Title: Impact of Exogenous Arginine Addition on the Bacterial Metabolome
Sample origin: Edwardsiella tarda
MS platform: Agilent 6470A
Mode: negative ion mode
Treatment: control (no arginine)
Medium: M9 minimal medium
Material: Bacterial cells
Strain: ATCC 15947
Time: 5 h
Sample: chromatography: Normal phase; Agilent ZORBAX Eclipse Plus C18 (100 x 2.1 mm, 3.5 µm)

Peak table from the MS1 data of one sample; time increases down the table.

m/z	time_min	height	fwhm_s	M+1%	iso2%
991.5023	8.57	1.2e6	3	55	-
494.2374	8.57	1.1e6	5	-	-
535.2403	8.57	1.0e6	3	-	-
580.2205	8.57	1.0e6	4	-	-
465.2791	8.57	8.1e5	6	-	-
115.9219	8.57	8.0e5	4	-	-
153.0787	8.57	7.8e5	4	-	-
500.2776	8.57	6.9e5	3	-	-
560.2210	8.58	4.0e6	7	21	-
523.2281	8.58	2.4e6	4	27	-
496.2671	8.58	2.3e6	5	33	-
480.2722	8.58	1.8e6	7	25	-
589.3248	8.58	1.6e6	5	-	-
506.2505	8.58	1.1e6	5	-	-
662.2707	8.58	8.9e5	5	-	-
538.2770	8.59	2.2e6	8	-	-
680.3024	8.59	1.7e6	4	37	-
544.2649	8.59	1.7e6	6	34	-
233.1574	8.59	1.5e6	5	-	-
269.2117	8.59	9.9e5	6	-	-
422.2301	8.59	8.8e5	7	-	-
482.2038	8.59	7.8e5	7	-	-
424.3004	8.59	7.5e5	2	-	-
696.1963	8.59	7.1e5	6	-	-
582.8790	8.59	6.6e5	7	-	-
569.3353	8.60	3.3e6	5	33	-
503.2879	8.60	2.0e6	5	31	-
565.2886	8.60	1.5e6	5	-	-
421.2363	8.60	1.3e6	10	-	-
588.8973	8.60	1.3e6	8	-	-
512.2880	8.60	1.2e6	10	-	-
580.2687	8.60	8.3e5	4	-	-
271.2273	8.60	7.5e5	4	-	-
607.1845	8.61	5.4e6	6	29	-
435.2584	8.61	3.0e6	3	23	-
241.2165	8.61	2.3e6	5	20	-
520.9095	8.61	2.0e6	10	-	-
299.2583	8.61	1.6e6	8	25	-
446.9059	8.61	1.0e6	8	-	-
569.2718	8.61	8.0e5	6	43	-
